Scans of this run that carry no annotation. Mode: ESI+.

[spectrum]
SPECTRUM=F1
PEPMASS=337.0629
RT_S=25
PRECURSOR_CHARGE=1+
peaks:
x: 132.0034; intensity: 12
x: 135.0031; intensity: 4
x: 138.0530; intensity: 5
x: 146.0195; intensity: 4
x: 160.0349; intensity: 3
x: 175.0457; intensity: 8
x: 178.0089; intensity: 4
x: 203.0769; intensity: 9
x: 204.0247; intensity: 24
x: 217.0029; intensity: 3
x: 217.0559; intensity: 6
x: 221.0870; intensity: 5
x: 231.0549; intensity: 2
x: 232.9130; intensity: 2
x: 233.0517; intensity: 5
x: 235.0670; intensity: 2
x: 247.0668; intensity: 7
x: 261.0466; intensity: 2
x: 279.0564; intensity: 17
x: 289.0629; intensity: 3
x: 317.0567; intensity: 11
x: 337.0623; intensity: 100

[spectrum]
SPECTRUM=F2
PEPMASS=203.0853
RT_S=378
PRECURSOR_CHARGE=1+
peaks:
x: 84.9605; intensity: 9
x: 86.0974; intensity: 7
x: 125.0964; intensity: 5
x: 135.0036; intensity: 15
x: 162.0081; intensity: 8
x: 162.0549; intensity: 22
x: 203.0856; intensity: 100

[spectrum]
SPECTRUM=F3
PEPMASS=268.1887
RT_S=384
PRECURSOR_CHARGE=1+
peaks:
x: 85.9324; intensity: 1
x: 90.9773; intensity: 37
x: 120.0347; intensity: 1
x: 136.0621; intensity: 9
x: 149.1151; intensity: 1
x: 155.1137; intensity: 1
x: 158.9642; intensity: 13
x: 164.0848; intensity: 1
x: 204.0907; intensity: 2
x: 268.1887; intensity: 100

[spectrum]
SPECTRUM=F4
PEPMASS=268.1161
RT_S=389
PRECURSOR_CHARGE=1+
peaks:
x: 75.0409; intensity: 3
x: 77.8844; intensity: 3
x: 90.9773; intensity: 100
x: 92.0112; intensity: 8
x: 97.0628; intensity: 4
x: 108.0427; intensity: 7
x: 136.0620; intensity: 28
x: 140.0489; intensity: 5
x: 153.0523; intensity: 56
x: 154.0603; intensity: 49
x: 158.9641; intensity: 33
x: 172.0827; intensity: 4
x: 209.9997; intensity: 3
x: 268.1166; intensity: 10

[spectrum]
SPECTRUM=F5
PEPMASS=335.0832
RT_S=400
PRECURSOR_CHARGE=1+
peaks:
x: 253.0171; intensity: 96
x: 254.0249; intensity: 50
x: 271.0278; intensity: 5
x: 308.0718; intensity: 44
x: 335.0829; intensity: 100

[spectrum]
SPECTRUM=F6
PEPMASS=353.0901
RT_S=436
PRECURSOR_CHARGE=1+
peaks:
x: 76.0454; intensity: 11
x: 80.9482; intensity: 32
x: 90.9773; intensity: 48
x: 158.9639; intensity: 28
x: 195.9788; intensity: 13
x: 197.1349; intensity: 13
x: 293.0445; intensity: 14
x: 353.0915; intensity: 100

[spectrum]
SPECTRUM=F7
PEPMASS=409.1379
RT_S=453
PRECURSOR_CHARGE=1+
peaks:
x: 87.0449; intensity: 3
x: 273.1435; intensity: 16
x: 279.1116; intensity: 3
x: 323.1005; intensity: 73
x: 349.1164; intensity: 4
x: 409.1375; intensity: 100

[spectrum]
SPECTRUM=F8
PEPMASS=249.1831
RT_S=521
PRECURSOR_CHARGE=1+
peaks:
x: 81.0705; intensity: 1
x: 84.9604; intensity: 13
x: 94.9831; intensity: 1
x: 102.9705; intensity: 2
x: 125.9870; intensity: 8
x: 143.9970; intensity: 11
x: 202.9631; intensity: 1
x: 249.1828; intensity: 100

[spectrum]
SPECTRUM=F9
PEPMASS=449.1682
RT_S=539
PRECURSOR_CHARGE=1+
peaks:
x: 77.8808; intensity: 2
x: 84.9962; intensity: 2
x: 99.0446; intensity: 11
x: 183.1301; intensity: 3
x: 201.0509; intensity: 3
x: 247.9478; intensity: 3
x: 331.3655; intensity: 3
x: 377.1483; intensity: 5
x: 381.1982; intensity: 5
x: 407.1238; intensity: 16
x: 449.1688; intensity: 100

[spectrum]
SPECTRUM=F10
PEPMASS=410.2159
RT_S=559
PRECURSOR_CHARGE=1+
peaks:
x: 82.0396; intensity: 6
x: 95.0474; intensity: 12
x: 97.0630; intensity: 7
x: 123.0421; intensity: 18
x: 151.0732; intensity: 69
x: 153.0525; intensity: 80
x: 154.0603; intensity: 100
x: 155.0316; intensity: 5
x: 167.0683; intensity: 8
x: 168.0759; intensity: 13
x: 182.0917; intensity: 45
x: 197.0786; intensity: 6
x: 214.0815; intensity: 5
x: 282.1442; intensity: 13
x: 311.1469; intensity: 7
x: 312.1551; intensity: 6
x: 342.2100; intensity: 8
x: 353.1930; intensity: 4
x: 410.2118; intensity: 4

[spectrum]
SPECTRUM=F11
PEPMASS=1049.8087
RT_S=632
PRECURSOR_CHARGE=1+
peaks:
x: 89.0606; intensity: 1
x: 535.3248; intensity: 17
x: 536.3281; intensity: 25
x: 537.3311; intensity: 16
x: 1049.8059; intensity: 100

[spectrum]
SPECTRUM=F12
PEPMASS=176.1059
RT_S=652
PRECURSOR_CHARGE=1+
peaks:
x: 82.0532; intensity: 6
x: 93.0453; intensity: 4
x: 94.0531; intensity: 18
x: 95.0609; intensity: 3
x: 108.0687; intensity: 4
x: 134.0715; intensity: 44
x: 135.0793; intensity: 100
x: 153.0898; intensity: 4
x: 176.1059; intensity: 43

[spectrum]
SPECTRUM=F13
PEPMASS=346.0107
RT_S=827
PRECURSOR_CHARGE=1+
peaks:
x: 84.9603; intensity: 9
x: 90.9773; intensity: 100
x: 99.0923; intensity: 4
x: 112.1000; intensity: 55
x: 114.9354; intensity: 6
x: 158.9635; intensity: 4
x: 162.0091; intensity: 5
x: 172.0301; intensity: 10
x: 174.0089; intensity: 3
x: 186.0454; intensity: 6
x: 212.0245; intensity: 4
x: 217.0276; intensity: 11
x: 229.9987; intensity: 5
x: 230.0348; intensity: 3
x: 236.9067; intensity: 13
x: 240.8707; intensity: 5
x: 243.0065; intensity: 5
x: 253.8815; intensity: 5
x: 258.0302; intensity: 6
x: 258.8817; intensity: 17
x: 302.0197; intensity: 32
x: 346.0096; intensity: 7

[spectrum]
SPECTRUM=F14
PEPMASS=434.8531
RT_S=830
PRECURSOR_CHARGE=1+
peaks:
x: 90.9773; intensity: 100
x: 220.9347; intensity: 84
x: 288.9219; intensity: 40

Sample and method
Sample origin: Mus musculus
Mass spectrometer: Q Exactive
Preparation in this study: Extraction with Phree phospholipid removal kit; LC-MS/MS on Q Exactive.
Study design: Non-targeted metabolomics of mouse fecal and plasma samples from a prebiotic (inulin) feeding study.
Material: plasma
Extract: Phree phospholipid removal kit
Treatment: inulin prebiotic
Title: Plasma and Fecal Samples
Repository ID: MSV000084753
